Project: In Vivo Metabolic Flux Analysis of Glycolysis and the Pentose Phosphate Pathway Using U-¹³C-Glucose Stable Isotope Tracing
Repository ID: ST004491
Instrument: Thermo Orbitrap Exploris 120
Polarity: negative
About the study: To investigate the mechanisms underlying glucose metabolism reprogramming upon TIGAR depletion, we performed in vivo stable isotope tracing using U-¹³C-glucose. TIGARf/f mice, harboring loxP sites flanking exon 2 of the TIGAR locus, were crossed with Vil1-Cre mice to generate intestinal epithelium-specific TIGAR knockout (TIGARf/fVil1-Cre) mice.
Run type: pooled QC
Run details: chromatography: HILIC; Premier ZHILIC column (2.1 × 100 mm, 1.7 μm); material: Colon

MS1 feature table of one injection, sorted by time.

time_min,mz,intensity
4.65,992.2829,3.3e4
4.65,869.2787,3.2e4
4.66,957.3434,2.4e5
4.66,700.2410,1.3e5
4.66,418.1828,8.2e4
4.66,675.1581,7.1e4
4.66,716.2177,6.1e4
4.66,822.3042,5.9e4
4.66,477.0788,5.2e4
4.66,565.2015,4.9e4
4.66,897.3215,4.8e4
4.66,1039.3456,4.4e4
4.66,734.1809,3.7e4
4.66,640.2179,3.7e4
4.66,743.2282,3.5e4
4.66,991.2806,3.2e4
4.66,735.1804,3.1e4
4.66,974.3277,3.0e4
4.67,782.2440,7.4e4
4.67,798.2199,5.5e4
4.67,478.0769,5.0e4
4.67,780.2009,3.8e4
4.67,757.1604,3.6e4
4.67,827.2646,3.5e4
4.67,807.2115,3.0e4
4.69,446.1516,2.1e5
4.70,423.5712,5.7e4
4.71,473.1625,6.3e4
4.72,435.1236,4.9e4
4.72,456.1026,3.5e4
4.72,404.1047,3.0e4
4.73,526.1084,2.0e5
4.73,639.1875,1.1e5
4.73,530.0912,4.6e4
4.73,617.2053,4.5e4
4.73,655.1613,4.4e4
4.73,749.2393,6.7e4
4.73,493.2155,5.5e4
4.75,606.2633,1.4e5
4.75,713.2627,1.3e5
